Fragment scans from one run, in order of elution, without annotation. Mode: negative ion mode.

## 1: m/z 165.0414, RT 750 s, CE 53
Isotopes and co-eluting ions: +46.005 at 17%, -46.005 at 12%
63.3226(57); 70.7914(54); 75.0089(100); 80.0639(62); 123.5145(67); 124.2182(58)

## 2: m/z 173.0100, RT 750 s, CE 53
71.0142(10); 76.9705(25); 80.9980(13); 89.9161(13); 91.9912(22); 154.9489(100)

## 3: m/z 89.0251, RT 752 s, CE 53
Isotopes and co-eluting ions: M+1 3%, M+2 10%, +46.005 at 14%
53.4950(2); 66.3750(3); 70.3234(2); 71.2414(3); 82.6254(2); 83.1354(3); 87.0092(3); 89.0250(100)

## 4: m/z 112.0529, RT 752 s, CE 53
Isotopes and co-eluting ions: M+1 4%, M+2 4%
66.0051(3); 68.9958(3); 91.9912(3); 112.0530(100)

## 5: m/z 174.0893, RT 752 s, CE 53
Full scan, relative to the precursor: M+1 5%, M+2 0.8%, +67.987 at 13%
131.0840(100)

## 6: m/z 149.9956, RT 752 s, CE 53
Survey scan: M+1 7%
91.9882(46); 91.9934(81); 106.1261(46); 134.1376(49); 149.9955(100)

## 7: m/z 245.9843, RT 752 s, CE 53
61.9883(100)

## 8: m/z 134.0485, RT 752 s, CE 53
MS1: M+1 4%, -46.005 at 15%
91.9919(20); 92.0265(14); 107.0378(55); 123.9503(14); 134.0490(100)

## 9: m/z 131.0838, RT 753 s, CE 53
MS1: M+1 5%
52.1386(27); 76.4648(31); 77.1404(28); 91.9915(54); 129.2897(34); 131.0842(100)

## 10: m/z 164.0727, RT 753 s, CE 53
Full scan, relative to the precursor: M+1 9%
52.1120(65); 58.0342(79); 91.9927(100); 112.1466(65)

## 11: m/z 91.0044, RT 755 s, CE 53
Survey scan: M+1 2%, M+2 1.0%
86.2853(100)

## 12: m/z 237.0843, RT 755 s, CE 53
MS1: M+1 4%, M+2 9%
61.9884(100); 91.9909(5)

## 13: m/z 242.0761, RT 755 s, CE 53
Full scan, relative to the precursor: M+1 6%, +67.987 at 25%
90.0322(10); 97.1069(11); 131.0840(100); 144.8561(10); 239.9542(11)

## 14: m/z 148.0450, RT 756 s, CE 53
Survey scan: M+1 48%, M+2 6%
52.0724(96); 53.6786(86); 57.9175(87); 59.2169(92); 71.0022(99); 73.7710(92); 96.5276(97); 97.1769(99); 102.5835(97); 115.1928(100)

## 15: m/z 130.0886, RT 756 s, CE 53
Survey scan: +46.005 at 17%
56.9975(16); 59.9845(14); 61.9883(100); 88.0410(22); 98.0396(16); 130.0886(41)

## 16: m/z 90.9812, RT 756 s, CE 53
57.1188(74); 71.6064(100); 77.5142(100)

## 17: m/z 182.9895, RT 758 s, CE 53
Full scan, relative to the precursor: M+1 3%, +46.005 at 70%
68.9958(100); 112.9871(24)

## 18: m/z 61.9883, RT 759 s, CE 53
61.9884(100)

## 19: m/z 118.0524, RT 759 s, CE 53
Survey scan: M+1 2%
72.0096(44); 74.0250(100); 92.9568(12); 118.0528(43)

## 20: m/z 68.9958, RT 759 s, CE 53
50.1538(94); 57.2357(100)

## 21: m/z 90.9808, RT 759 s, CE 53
55.9800(99); 62.2745(100)

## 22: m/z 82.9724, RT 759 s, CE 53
59.3662(76); 62.0794(100); 69.5586(79)

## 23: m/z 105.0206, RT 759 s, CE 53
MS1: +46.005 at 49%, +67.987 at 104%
59.0139(100); 73.9979(15); 91.9934(21); 105.0206(27)

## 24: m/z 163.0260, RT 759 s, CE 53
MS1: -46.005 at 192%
52.5966(73); 52.7548(86); 65.9545(83); 71.9099(93); 81.4633(92); 87.7676(100); 145.6850(88)

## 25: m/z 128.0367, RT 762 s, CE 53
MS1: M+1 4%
55.9225(11); 57.2255(11); 90.2375(12); 91.9890(16); 105.6145(13); 107.6523(15); 113.7470(15); 121.4864(13); 123.6101(12); 128.0367(100)

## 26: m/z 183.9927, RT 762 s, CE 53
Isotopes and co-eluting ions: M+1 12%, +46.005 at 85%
56.9626(11); 68.9959(100); 69.9994(50); 91.9928(21); 112.9876(11); 113.9902(23); 143.9801(11)

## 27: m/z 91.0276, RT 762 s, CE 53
72.0162(100)

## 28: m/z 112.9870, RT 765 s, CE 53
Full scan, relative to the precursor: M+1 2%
68.9958(100)

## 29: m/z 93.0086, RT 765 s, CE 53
57.0555(65); 65.0145(100); 70.8835(83)

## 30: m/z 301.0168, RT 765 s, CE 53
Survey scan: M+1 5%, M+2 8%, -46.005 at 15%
91.9931(100); 92.9708(61); 94.0353(58); 193.2363(68); 301.0171(79)

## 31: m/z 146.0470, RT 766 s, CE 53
50.7159(65); 60.6377(66); 77.9954(67); 81.4620(71); 86.7238(72); 96.6817(75); 99.5523(62); 102.0577(100); 115.1353(68)

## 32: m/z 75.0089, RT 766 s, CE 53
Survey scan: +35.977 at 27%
51.9108(9); 61.7774(11); 66.3061(13); 66.4943(10); 75.0092(100)

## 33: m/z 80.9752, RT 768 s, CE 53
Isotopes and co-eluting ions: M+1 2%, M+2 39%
50.9328(95); 57.2110(100)

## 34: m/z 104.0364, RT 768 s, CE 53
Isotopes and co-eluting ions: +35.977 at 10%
72.0095(44); 74.0250(100); 85.4888(13); 104.0368(61)

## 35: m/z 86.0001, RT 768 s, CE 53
58.7962(19); 59.2314(18); 68.0697(27); 82.5903(23); 86.0002(100)

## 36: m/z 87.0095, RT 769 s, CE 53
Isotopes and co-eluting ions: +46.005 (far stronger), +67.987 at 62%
54.0651(100)

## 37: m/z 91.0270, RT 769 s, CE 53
57.7735(96); 71.7875(96); 82.6831(100)

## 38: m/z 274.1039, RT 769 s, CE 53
53.4476(45); 54.3703(36); 72.2825(44); 91.9902(100); 121.4447(46); 124.4087(44); 128.0368(58); 174.4966(53); 175.7679(47); 213.8534(52)

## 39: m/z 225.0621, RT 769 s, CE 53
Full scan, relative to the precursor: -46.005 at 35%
62.8798(50); 80.1996(57); 88.5221(53); 91.9895(100); 152.9524(63)

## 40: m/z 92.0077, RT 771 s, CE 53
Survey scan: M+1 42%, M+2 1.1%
58.6821(78); 67.4167(89); 69.5706(80); 74.9744(100); 80.7948(92)

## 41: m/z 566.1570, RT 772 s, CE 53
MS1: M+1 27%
61.9883(100); 566.1623(4)

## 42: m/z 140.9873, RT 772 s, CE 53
53.4853(29); 55.8453(30); 71.0092(32); 91.9911(100); 106.7765(36); 125.3211(32); 128.3850(34)

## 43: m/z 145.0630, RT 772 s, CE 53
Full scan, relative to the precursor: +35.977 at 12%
51.0330(70); 89.9464(70); 91.9931(100); 141.9576(82)

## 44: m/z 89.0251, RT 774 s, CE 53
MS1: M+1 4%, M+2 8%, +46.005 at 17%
85.9416(2); 89.0251(100)

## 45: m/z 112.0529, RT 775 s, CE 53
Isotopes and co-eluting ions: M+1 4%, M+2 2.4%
63.0136(2); 67.0600(2); 68.0510(2); 83.0259(2); 91.9927(3); 112.0531(100)

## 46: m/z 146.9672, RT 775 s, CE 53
61.9884(100)

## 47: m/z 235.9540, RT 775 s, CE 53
50.7295(8); 61.9883(100); 62.4212(8); 70.9897(8); 83.4262(9); 91.9901(11); 100.7175(9)

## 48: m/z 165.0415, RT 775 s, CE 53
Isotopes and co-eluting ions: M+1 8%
57.7235(69); 65.7021(71); 75.0092(100); 91.6359(78); 91.9923(93); 108.0012(81); 112.2460(86); 125.2916(81)

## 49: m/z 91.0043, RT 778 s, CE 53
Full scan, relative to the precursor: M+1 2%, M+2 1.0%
52.9242(87); 70.9647(99); 71.4814(90); 77.9674(100)

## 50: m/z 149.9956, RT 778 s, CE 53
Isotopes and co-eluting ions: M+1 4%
69.9254(37); 81.9094(46); 91.9898(77); 149.9960(100)

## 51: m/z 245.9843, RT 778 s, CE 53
61.9883(100); 91.9903(5)

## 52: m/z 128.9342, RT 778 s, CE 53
77.9700(13); 84.1005(16); 84.9438(100); 91.9904(43)

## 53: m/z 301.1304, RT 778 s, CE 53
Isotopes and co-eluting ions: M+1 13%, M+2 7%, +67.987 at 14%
64.9794(56); 81.0462(99); 98.9231(64); 137.0601(63); 301.1295(100)

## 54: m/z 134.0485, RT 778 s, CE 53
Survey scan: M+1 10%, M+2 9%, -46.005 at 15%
50.4504(14); 101.7000(16); 107.0377(43); 134.0486(100)

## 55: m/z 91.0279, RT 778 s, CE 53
50.0776(81); 52.0439(77); 59.9310(99); 60.0318(80); 65.0268(68); 82.1058(100); 82.9233(85); 91.0297(92)

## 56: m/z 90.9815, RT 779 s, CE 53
51.9972(100); 60.4284(91); 64.8679(95); 77.1393(88)

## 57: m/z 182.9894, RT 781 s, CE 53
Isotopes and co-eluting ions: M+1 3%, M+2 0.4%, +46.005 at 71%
68.9958(100); 112.9871(25)

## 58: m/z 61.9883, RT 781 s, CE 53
61.9884(100)

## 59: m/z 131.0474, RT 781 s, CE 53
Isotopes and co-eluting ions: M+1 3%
74.0251(100); 84.4324(37); 87.0570(48); 91.3311(38); 92.1213(43); 103.2939(43)

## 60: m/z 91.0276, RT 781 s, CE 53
54.5524(92); 60.0082(100); 61.3489(84); 83.2864(99)

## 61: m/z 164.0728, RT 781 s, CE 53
61.6746(93); 71.9158(91); 84.0058(99); 84.8147(100); 86.7156(92); 106.5570(99); 121.2443(100)

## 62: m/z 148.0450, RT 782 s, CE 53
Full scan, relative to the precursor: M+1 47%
61.2280(100); 61.4895(83); 67.8569(86); 115.4478(91)

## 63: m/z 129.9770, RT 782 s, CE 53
61.9883(100); 78.5615(9); 92.1491(8)

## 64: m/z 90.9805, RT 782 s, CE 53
60.8573(66); 61.9485(79); 64.8354(72); 78.2069(68); 81.2000(76); 85.5490(100)

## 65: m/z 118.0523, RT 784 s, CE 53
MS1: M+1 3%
72.0093(48); 74.0250(100); 91.9924(14); 118.0524(28)

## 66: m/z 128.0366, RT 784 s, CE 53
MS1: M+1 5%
52.2050(8); 52.7598(10); 59.2159(10); 61.2710(10); 64.0646(10); 78.3968(9); 78.9564(9); 123.7050(11); 128.0368(100)

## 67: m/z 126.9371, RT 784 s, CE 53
64.0839(11); 82.9465(100); 91.9899(19); 113.0698(11)

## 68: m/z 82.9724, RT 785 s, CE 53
54.1787(83); 55.1121(72); 59.8782(100); 62.7010(79); 75.0923(92); 78.6172(86)

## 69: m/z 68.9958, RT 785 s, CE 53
56.1734(91); 56.4230(100)

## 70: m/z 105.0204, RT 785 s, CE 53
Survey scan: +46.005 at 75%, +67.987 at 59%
59.0138(100); 72.2001(14); 81.5704(13); 105.0205(20)

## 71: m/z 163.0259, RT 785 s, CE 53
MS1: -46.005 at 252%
72.1871(37); 75.7925(48); 77.3221(36); 80.2830(45); 91.9911(100); 100.9685(41)

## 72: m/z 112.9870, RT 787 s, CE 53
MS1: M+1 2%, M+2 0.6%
68.9959(100)

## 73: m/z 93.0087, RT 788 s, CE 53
51.3171(87); 52.3298(97); 55.2208(96); 65.0144(81); 69.2404(100)

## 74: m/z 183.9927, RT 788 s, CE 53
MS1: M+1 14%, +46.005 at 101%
64.9784(9); 68.9958(100); 69.9993(48); 91.9881(10); 91.9931(18); 113.9901(19); 117.8353(9)

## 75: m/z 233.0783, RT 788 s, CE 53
53.1300(31); 53.2129(39); 78.9596(46); 95.5400(40); 152.1386(39); 190.3186(40); 214.9152(100)

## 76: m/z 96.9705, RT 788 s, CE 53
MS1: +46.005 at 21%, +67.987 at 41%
78.9594(100); 79.9578(10); 91.9886(4); 96.9702(6)

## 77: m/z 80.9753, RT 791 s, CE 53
52.9530(100); 58.7215(81); 76.3534(97)

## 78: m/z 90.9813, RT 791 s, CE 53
73.4774(100)

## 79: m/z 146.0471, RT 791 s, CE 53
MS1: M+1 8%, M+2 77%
61.9886(86); 91.9902(69); 102.0572(100); 124.0911(41)

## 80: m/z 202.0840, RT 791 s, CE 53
52.5666(69); 54.2223(68); 55.1098(75); 64.0024(92); 80.1012(86); 80.7328(85); 139.5663(100); 152.9373(89); 169.3573(91); 191.6640(96)

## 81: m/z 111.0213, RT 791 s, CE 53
52.8344(11); 69.8362(12); 70.1444(15); 78.9594(100); 96.6692(15); 98.3809(12); 111.0216(35)

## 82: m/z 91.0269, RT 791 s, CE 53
60.8245(96); 68.3545(100); 68.6550(88)

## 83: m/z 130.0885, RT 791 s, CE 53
61.9883(100); 87.9162(7); 96.8767(8); 130.0894(11)

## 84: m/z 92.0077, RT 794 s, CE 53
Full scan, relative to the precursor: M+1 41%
50.4177(100); 53.9573(84); 55.5432(82); 59.0305(98); 66.7645(96); 69.6335(91); 86.1432(100)

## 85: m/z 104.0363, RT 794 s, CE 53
72.0093(48); 74.0250(100); 78.9980(16); 104.0364(66)

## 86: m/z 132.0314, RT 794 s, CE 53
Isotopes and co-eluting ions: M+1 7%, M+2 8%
71.0137(51); 88.0412(100); 91.9933(50); 115.0052(60); 132.0319(91)

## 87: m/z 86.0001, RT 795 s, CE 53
52.6421(17); 75.0564(18); 75.3389(16); 86.0002(100)

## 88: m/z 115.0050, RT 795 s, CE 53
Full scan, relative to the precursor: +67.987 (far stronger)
54.2178(52); 57.6454(63); 61.2300(61); 64.4467(52); 78.5322(68); 82.5736(55); 91.9908(100); 94.3231(75); 97.4837(56)

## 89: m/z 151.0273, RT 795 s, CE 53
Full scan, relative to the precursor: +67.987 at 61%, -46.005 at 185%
64.4266(53); 74.4781(56); 75.3026(60); 77.6222(54); 79.7058(61); 87.2084(71); 91.9907(100); 135.3008(67); 143.9701(68); 151.0271(89)

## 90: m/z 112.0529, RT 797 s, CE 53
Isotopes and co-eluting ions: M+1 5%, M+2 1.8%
61.3863(1); 71.8395(2); 90.8406(2); 101.4047(2); 112.0529(100)

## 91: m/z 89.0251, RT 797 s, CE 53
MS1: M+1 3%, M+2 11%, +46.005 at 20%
56.2119(2); 62.2452(2); 69.8395(2); 89.0251(100)

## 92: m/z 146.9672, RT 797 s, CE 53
61.9883(100)

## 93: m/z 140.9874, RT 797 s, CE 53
50.2754(38); 56.3723(39); 56.7915(48); 60.4345(44); 71.8457(47); 88.4074(59); 90.5661(50); 91.9916(100); 96.9267(48)

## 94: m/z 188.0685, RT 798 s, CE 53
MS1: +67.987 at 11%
52.6139(22); 74.0250(32); 89.2935(31); 91.9908(100)

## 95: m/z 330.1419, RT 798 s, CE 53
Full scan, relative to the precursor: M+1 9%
50.8556(6); 53.1081(7); 59.6681(7); 61.9883(100); 64.7838(7); 71.4976(8); 74.0373(7); 147.2963(7); 195.1015(10)

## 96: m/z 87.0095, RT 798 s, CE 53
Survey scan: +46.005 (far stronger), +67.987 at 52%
52.9026(97); 78.9928(100)

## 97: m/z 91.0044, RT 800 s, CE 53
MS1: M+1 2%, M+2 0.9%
55.9725(72); 57.3139(83); 76.8564(100)

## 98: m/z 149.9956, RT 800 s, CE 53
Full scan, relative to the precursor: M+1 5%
67.0111(40); 79.0890(39); 91.9883(49); 91.9933(70); 106.0340(38); 149.9956(100)

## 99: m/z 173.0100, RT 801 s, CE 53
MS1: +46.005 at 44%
55.1087(15); 56.9081(16); 77.5537(18); 91.9893(25); 96.7239(21); 154.9484(100)

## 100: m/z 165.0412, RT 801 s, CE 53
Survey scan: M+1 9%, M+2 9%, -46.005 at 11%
56.9402(41); 67.9212(42); 75.0092(100); 78.9595(86); 83.0311(47); 91.9897(56); 96.9611(64); 165.0418(47)

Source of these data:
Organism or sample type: Mus musculus
Mass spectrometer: Thermo Q Exactive Orbitrap
Study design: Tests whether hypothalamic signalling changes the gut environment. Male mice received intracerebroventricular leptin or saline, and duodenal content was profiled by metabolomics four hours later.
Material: duodenum intestinal content
Treatment: intracerebroventricular leptin
Dose: 3 µg per mouse
Time: 4 h after injection
Sample: treatment group: Leptin
Data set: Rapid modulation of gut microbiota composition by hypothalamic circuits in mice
